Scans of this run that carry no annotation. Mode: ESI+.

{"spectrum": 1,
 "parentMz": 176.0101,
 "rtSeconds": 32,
 "mz_values": [76.9925,77.9895,79.0194,86.0043,86.9949,87.9986,95.0099,96.0038,97.0007,98.9849,104.0135,105.0100,106.9990,108.9994,109.9892,116.0056,116.1175,117.0001,118.0021,118.9467,120.9651,125.0110,134.9806,146.0098],
 "intensity_values": [12.46,3.25,4.87,57.28,9.52,4.14,100.00,16.99,4.00,4.20,41.99,5.16,9.99,6.29,10.86,48.73,3.29,8.51,5.64,2.66,6.82,31.67,2.09,12.38]}

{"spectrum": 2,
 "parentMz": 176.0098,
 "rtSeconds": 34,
 "mz_values": [76.9995,86.0025,86.9944,87.9290,89.0071,95.0106,96.0013,99.0058,100.9820,104.0150,105.0101,107.0014,107.9956,108.9964,116.0067,125.0099,126.0135,137.0041,142.0281,146.0056,152.9900,155.8966],
 "intensity_values": [7.09,36.89,15.61,1.62,2.39,100.00,8.86,2.72,6.98,14.01,4.30,7.13,10.82,3.50,39.04,15.04,3.39,6.99,3.25,9.49,2.47,1.83]}

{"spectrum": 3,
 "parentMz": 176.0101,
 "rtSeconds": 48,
 "mz_values": [77.0000,79.0213,86.0053,86.9924,87.9995,91.9772,95.0092,95.0732,95.9983,102.9552,104.0154,107.0035,116.0051,116.1036,117.0059,119.9195,125.0092,125.0672,136.9996,146.0091,152.9872],
 "intensity_values": [10.84,5.05,27.27,5.31,7.69,4.98,100.00,3.37,5.11,5.40,26.51,3.55,34.18,4.41,10.62,3.15,9.67,2.98,6.17,26.27,1.92]}

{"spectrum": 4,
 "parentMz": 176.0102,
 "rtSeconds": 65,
 "mz_values": [77.9885,78.9948,79.0154,86.0048,86.9362,86.9929,93.0324,95.0087,95.8865,97.9715,100.9860,102.9518,103.9959,104.0143,107.0010,107.9912,108.0094,116.0065,116.9925,117.0697,117.9757,125.0073,137.0009,146.0051,152.9906],
 "intensity_values": [13.07,7.68,4.35,29.79,8.12,15.84,9.10,100.00,2.71,8.25,3.31,5.83,7.97,23.78,5.80,5.20,9.29,52.25,10.68,3.62,3.02,11.78,11.40,18.71,6.14]}

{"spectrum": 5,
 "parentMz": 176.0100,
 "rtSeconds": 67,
 "mz_values": [74.9774,77.9886,78.9954,79.0224,86.0032,86.9959,88.0022,95.0092,95.9967,96.9706,102.9509,104.0148,107.9897,116.0055,125.0111,136.9599,137.0054,146.0083],
 "intensity_values": [6.03,5.03,10.27,5.34,18.15,34.03,14.47,100.00,6.34,2.86,4.24,83.25,5.55,30.76,24.87,4.03,8.23,58.30]}

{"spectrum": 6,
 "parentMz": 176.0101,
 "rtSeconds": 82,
 "mz_values": [76.9972,77.9793,84.9521,86.0040,86.9953,91.0884,95.0090,95.9974,104.0127,106.9917,109.0272,110.9896,116.0053,130.0197,136.9572,146.0064],
 "intensity_values": [11.33,7.77,4.01,14.03,15.69,2.40,100.00,22.30,49.49,7.75,4.15,4.01,30.74,4.17,3.35,9.09]}

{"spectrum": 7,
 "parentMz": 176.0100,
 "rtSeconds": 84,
 "mz_values": [76.9992,77.9972,78.9943,81.9813,86.0016,86.9859,94.9566,95.0099,95.0888,95.1201,95.9945,96.0093,97.9962,98.8849,103.9990,104.0162,107.0036,109.9866,116.0048,118.9910,119.9173,120.0054,120.9643,125.0082,126.0154,136.9997,146.0107],
 "intensity_values": [5.37,4.13,5.57,7.23,32.76,5.25,6.84,100.00,3.86,5.22,5.86,9.59,9.20,2.39,5.40,17.14,13.43,5.35,49.17,6.67,4.98,6.96,2.54,15.87,5.96,5.91,8.86]}

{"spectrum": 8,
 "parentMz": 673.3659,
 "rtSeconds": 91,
 "mz_values": [81.0679,83.0487,85.0666,95.0711,95.0854,97.0650,105.0685,109.1003,115.0763,115.1119,116.0790,117.0812,121.1018,127.1127,139.1121,145.0516,145.1214,157.1217,158.1280,163.1135,175.1342,176.1311,197.0725,204.0835,336.0762,337.1883,389.1279,393.0934],
 "intensity_values": [8.23,3.54,8.14,6.49,24.55,15.87,5.12,25.88,65.09,6.76,3.62,7.15,32.23,6.49,26.90,7.85,12.48,90.72,9.45,5.22,100.00,4.80,4.56,4.80,3.92,7.98,6.35,4.84]}

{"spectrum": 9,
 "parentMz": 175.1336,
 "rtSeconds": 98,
 "mz_values": [76.9981,86.0054,95.0084,95.0497,95.9987,104.0124,105.0453,116.0111,119.9990,125.0128,146.0070],
 "intensity_values": [8.01,40.97,100.00,5.66,6.49,34.38,8.76,22.58,5.17,5.93,7.03]}

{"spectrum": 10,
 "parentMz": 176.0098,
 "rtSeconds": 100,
 "mz_values": [86.0021,86.0898,87.8913,87.9995,90.9849,94.9844,95.0094,96.0006,97.0023,103.9922,104.0151,107.0014,108.0120,109.1136,109.1380,116.0045,117.9990,136.9584,137.0020,146.0063,146.0329],
 "intensity_values": [31.35,4.31,4.40,5.48,4.97,5.16,100.00,7.23,3.61,5.89,32.62,3.78,4.61,2.53,2.58,62.65,4.17,3.80,4.88,7.23,5.57]}

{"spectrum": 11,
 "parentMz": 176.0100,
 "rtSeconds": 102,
 "mz_values": [74.9747,76.9960,77.9870,81.9984,86.0043,86.1075,86.9723,87.9912,95.0093,96.0131,96.9977,102.9516,103.9520,104.0141,105.0081,107.0010,107.0897,108.9795,116.0078,118.0014,125.0133,146.0080],
 "intensity_values": [4.58,4.17,7.80,6.47,15.69,3.39,6.40,4.27,100.00,3.65,5.22,4.54,5.75,36.79,2.77,11.05,4.19,4.50,47.36,4.31,8.75,13.82]}

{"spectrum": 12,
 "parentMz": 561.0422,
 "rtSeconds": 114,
 "mz_values": [134.9803,136.9769,136.9908,152.9893,153.0535,162.9323,186.9935,203.0052,217.0028,228.9822,237.0066,240.9847,255.0189,258.9955,265.0152,266.2877,273.0268,276.9998,287.0031,289.0246,297.0187,297.1005,307.0076,315.0206,325.0145,333.0365,334.0435,375.0182],
 "intensity_values": [26.83,13.35,16.72,21.02,26.93,11.98,30.35,12.52,78.08,22.24,21.14,21.19,39.01,53.71,36.30,13.96,100.00,15.95,20.20,25.17,52.00,15.06,15.23,87.16,12.96,89.40,27.37,48.90]}

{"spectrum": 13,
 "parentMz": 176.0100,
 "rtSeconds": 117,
 "mz_values": [76.9991,86.0033,94.8983,95.0090,95.0417,95.1153,96.0031,98.9825,104.0132,106.9941,115.9680,116.0080,118.9451,136.9561,137.1661,146.0075,152.9905],
 "intensity_values": [6.09,37.45,2.14,100.00,8.59,4.50,8.66,5.39,56.74,4.50,3.66,40.72,2.52,2.96,6.92,8.66,3.66]}

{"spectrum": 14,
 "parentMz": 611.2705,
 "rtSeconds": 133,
 "mz_values": [85.0274,107.0498,108.0482,115.0361,121.0641,133.0642,134.0680,141.0344,145.0645,146.0655,147.0805,148.0835,149.1000,150.0604,157.0657,167.0421,171.0769,171.8985,187.1133,188.1176,211.0657,239.0924,240.0278,281.1538,282.1592,299.1638,303.1426,317.1785],
 "intensity_values": [2.22,100.00,3.80,2.03,2.83,26.00,2.34,2.29,5.51,3.95,14.03,2.17,3.15,1.89,3.70,2.01,2.16,2.49,19.29,2.59,2.70,2.35,2.34,30.37,2.58,6.85,3.73,12.43]}

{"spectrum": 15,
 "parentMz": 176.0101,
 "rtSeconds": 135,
 "mz_values": [76.9994,77.9887,86.0055,86.9764,87.0012,94.0357,95.0092,95.0997,95.9379,96.0029,100.9817,104.0126,105.0127,107.0026,108.9974,116.0065,116.9940,118.9870,125.0115,129.8959,146.0082],
 "intensity_values": [23.40,16.31,52.29,4.61,10.45,2.56,100.00,7.37,6.68,11.87,5.35,28.10,6.82,15.73,6.11,52.00,3.82,5.54,31.23,3.68,5.87]}

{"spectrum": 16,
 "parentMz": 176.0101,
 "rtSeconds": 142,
 "mz_values": [76.9909,77.9869,86.0047,86.9906,95.0096,96.0038,97.9930,104.0145,105.0089,107.1134,114.8779,116.0058,116.9972,120.9652,125.0097,146.0076,170.9998],
 "intensity_values": [4.46,8.14,25.05,5.44,100.00,18.68,3.04,43.31,4.44,6.39,3.64,28.96,5.44,4.34,16.76,11.43,4.09]}

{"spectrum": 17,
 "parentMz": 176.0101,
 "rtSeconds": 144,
 "mz_values": [76.9973,78.9867,86.0031,86.0941,86.9926,90.9302,95.0089,95.9984,98.9973,100.9402,102.9531,104.0149,107.0020,108.9968,115.9587,116.0066,118.9867,125.0119,126.0093,134.9398,146.0084],
 "intensity_values": [5.47,3.21,33.52,2.43,9.99,2.50,100.00,8.02,2.89,1.41,3.50,30.66,3.45,2.94,1.37,19.15,2.13,10.67,2.40,1.63,9.22]}

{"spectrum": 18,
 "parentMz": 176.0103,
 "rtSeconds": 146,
 "mz_values": [76.9998,77.9900,81.8677,86.0040,86.0418,86.0645,86.9937,87.0459,87.9277,89.9867,95.0095,95.1262,96.0008,104.0135,106.8825,107.0009,107.9903,109.9876,116.0063,117.0585,117.9899,125.0127,126.9990,129.0059,130.0684,137.0095,146.0078,152.9900],
 "intensity_values": [10.01,9.20,2.47,27.98,4.49,2.62,7.23,1.78,3.51,2.75,100.00,1.06,7.14,18.27,1.68,6.41,1.96,1.77,24.76,1.63,3.08,5.02,2.62,2.60,1.50,6.34,14.21,2.08]}

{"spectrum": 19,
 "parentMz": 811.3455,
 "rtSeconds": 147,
 "mz_values": [107.0490,108.0542,109.0273,121.0649,123.0482,127.0384,139.0387,142.0570,142.0926,149.0608,151.0410,165.0554,167.0686,168.0742,174.0850,177.0556,178.0597,209.0809,210.0868,211.0932,212.1010,227.0886,244.1275,245.1322,339.1057,371.1323,406.1783,407.1862],
 "intensity_values": [37.60,7.65,24.68,10.48,5.98,6.05,51.12,14.64,6.54,40.89,32.62,61.82,28.15,13.93,6.47,100.00,14.76,94.78,15.60,8.11,22.39,8.73,30.40,6.16,6.43,7.16,28.76,6.29]}

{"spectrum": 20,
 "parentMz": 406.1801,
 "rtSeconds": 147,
 "mz_values": [79.0555,93.0695,95.0503,105.0424,107.0491,108.0543,108.9949,109.0288,110.0330,114.0645,124.0459,124.0843,125.0283,131.0523,137.0435,137.0594,139.0368,142.0613,149.0602,151.0416,159.0455,162.1357,165.0549,166.0613,168.0775,177.0550,209.0818,266.0760],
 "intensity_values": [9.92,31.52,24.17,28.27,93.60,9.30,10.20,91.94,13.89,18.02,13.39,9.34,8.17,10.31,9.19,18.64,13.39,44.02,57.86,45.31,26.15,8.10,71.88,9.54,22.42,100.00,46.88,12.03]}

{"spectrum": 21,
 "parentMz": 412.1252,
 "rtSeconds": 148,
 "mz_values": [95.0144,99.0438,100.0480,109.9919,123.0072,127.0394,128.0424,139.0329,141.0543,145.0285,155.0354,155.0842,163.0425,169.0492,169.9564,170.0497,173.0453,183.0262,196.2279,197.0473,198.0509,201.0356,202.0403,215.0553,216.0618,251.0881,293.1111,303.1807],
 "intensity_values": [24.38,31.35,4.43,8.05,26.46,68.07,20.28,5.08,6.55,5.44,78.91,4.95,21.00,100.00,4.73,4.37,10.04,17.86,10.85,73.44,3.94,8.41,6.16,15.75,5.74,6.42,5.22,4.56]}

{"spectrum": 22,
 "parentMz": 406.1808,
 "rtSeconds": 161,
 "mz_values": [77.0396,79.0527,83.0661,85.0268,95.0478,104.0614,107.0496,108.0542,109.0281,109.0690,110.0295,121.0629,123.0429,131.0496,139.0390,142.0562,142.0953,149.0564,150.0613,151.0388,152.0447,165.0562,168.0710,177.0555,178.0599,209.0816,210.0813,212.1010],
 "intensity_values": [17.66,14.23,10.40,26.49,25.46,11.22,57.67,11.76,100.00,12.79,11.35,9.72,10.61,12.52,20.91,53.17,14.04,25.68,17.08,50.98,11.35,78.12,47.22,67.33,13.68,67.09,10.25,11.02]}

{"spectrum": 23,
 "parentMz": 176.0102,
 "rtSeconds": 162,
 "mz_values": [77.0006,77.9896,85.0710,85.9685,85.9869,86.0044,86.9959,94.9857,95.0088,95.9982,103.0560,104.0145,105.0160,106.9997,109.9725,114.0502,116.0059,116.9930,118.9502,120.9621,125.0118,139.9222,146.0062,152.9840,156.9828],
 "intensity_values": [7.92,1.99,1.20,2.96,2.92,19.96,10.09,2.29,100.00,4.21,1.70,20.48,1.99,6.13,3.02,1.77,13.00,2.01,2.31,2.35,5.69,1.23,10.74,1.51,2.64]}

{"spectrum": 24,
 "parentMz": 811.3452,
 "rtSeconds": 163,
 "mz_values": [94.0420,107.0517,109.0270,109.0646,123.0383,139.0377,149.0595,151.0390,151.0717,159.0501,165.0565,167.0730,168.0530,175.1096,177.0557,178.0605,191.0692,209.0806,210.0853,211.0927,212.0987,227.0909,227.1685,244.1253,338.9276,355.2384,371.1350,406.1843],
 "intensity_values": [7.17,32.15,7.82,8.26,6.74,28.91,10.24,38.21,9.03,9.42,37.40,17.85,6.45,6.68,100.00,10.68,7.28,91.36,10.19,14.45,20.10,8.75,12.84,15.28,6.28,6.40,16.10,9.09]}

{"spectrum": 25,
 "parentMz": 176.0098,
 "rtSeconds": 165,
 "mz_values": [76.9083,76.9984,77.9921,81.9956,86.0027,86.0641,86.9948,87.9294,87.9890,95.0094,95.0776,96.0002,97.0037,97.9969,99.0116,104.0150,105.0121,107.9928,116.0067,116.0935,116.9949,118.9927,120.9653,125.0118,136.9565,137.0014,146.0087],
 "intensity_values": [4.88,10.78,16.65,3.63,51.03,2.43,8.84,1.29,3.74,100.00,1.42,17.61,4.90,3.40,2.19,27.49,5.67,5.44,55.76,5.25,10.27,4.65,2.40,35.23,1.94,2.65,13.06]}

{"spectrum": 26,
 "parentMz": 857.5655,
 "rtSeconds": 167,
 "mz_values": [71.0615,88.0370,95.0616,113.0952,114.0937,126.1017,145.0996,156.1119,157.1181,161.1318,173.1302,183.1212,184.1349,208.1471,226.1519,227.1638,236.1671,248.1547,296.1978,297.2062,299.0652,380.2546,381.2599,724.5146,768.5173,821.5717,839.5682,857.5611],
 "intensity_values": [1.23,1.39,2.34,14.26,3.47,2.53,2.39,13.43,4.81,1.69,1.53,1.21,1.49,1.19,10.52,12.51,1.86,1.40,15.67,3.00,1.18,6.59,1.34,1.47,3.14,1.92,1.24,100.00]}

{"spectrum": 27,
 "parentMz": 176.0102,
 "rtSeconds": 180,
 "mz_values": [72.9921,76.9986,77.9867,79.0216,85.9291,86.0031,86.9915,95.0089,95.9277,95.9987,100.9895,102.9541,104.0144,107.0009,107.9887,116.0064,116.1242,118.9938,120.9633,125.0117,137.0050,146.0038],
 "intensity_values": [3.01,12.65,13.20,4.47,1.99,61.52,17.77,100.00,5.57,14.38,5.44,3.41,53.81,9.32,3.52,22.89,3.81,7.48,3.07,25.46,2.35,2.12]}

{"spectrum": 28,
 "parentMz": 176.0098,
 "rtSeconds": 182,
 "mz_values": [76.9993,77.9881,86.0037,86.9946,89.9863,90.0824,94.9788,95.0092,95.0446,96.0023,97.0042,97.9969,103.0059,104.0150,106.0200,107.0025,108.9942,116.0067,125.0111,136.9602,146.0072],
 "intensity_values": [8.34,4.17,52.49,8.78,2.25,2.59,2.46,100.00,4.09,13.64,6.71,2.18,2.00,50.83,2.99,6.57,2.73,18.70,10.14,3.06,4.52]}

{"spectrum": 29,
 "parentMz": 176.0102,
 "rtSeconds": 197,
 "mz_values": [76.9994,77.9986,85.8966,86.0041,86.9953,87.0624,95.0090,95.9996,97.0022,97.9879,102.9508,104.0147,107.0001,107.8910,108.0093,111.1382,115.9784,116.0056,117.0025,117.9982,119.9193,125.0112,137.0009,146.0061],
 "intensity_values": [15.10,4.00,2.22,31.37,17.48,2.34,100.00,5.91,3.60,3.49,2.23,30.57,6.30,2.64,1.97,1.69,2.71,24.40,2.73,3.83,1.78,16.43,1.58,20.03]}

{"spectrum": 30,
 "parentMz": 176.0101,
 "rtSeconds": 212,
 "mz_values": [76.9989,77.9890,86.0048,86.0805,86.9947,94.9885,95.0096,95.9994,97.9981,103.8941,104.0122,108.0112,116.0068,125.0121,137.0030,137.9289,138.9483,139.9267,146.0091],
 "intensity_values": [10.56,9.75,92.48,5.22,8.18,4.73,100.00,11.26,6.27,2.35,32.10,4.52,44.34,4.91,11.81,3.66,4.03,5.30,8.12]}

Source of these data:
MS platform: Maxis II HD Bruker q-TOF
Preparation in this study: Pooled pure compounds per plate column, analysed by LC-ESI-MS/MS on a Maxis II HD Bruker q-TOF in positive mode with one LC method.
Run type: standard
Material: (2R,3R,4S,5S,6R)-2-[3-(2-hydroxyethyl)-4-(hydroxymethyl)hex-5-enoxy]-6-(hydroxymethyl)oxane-3,4,5-triol
Data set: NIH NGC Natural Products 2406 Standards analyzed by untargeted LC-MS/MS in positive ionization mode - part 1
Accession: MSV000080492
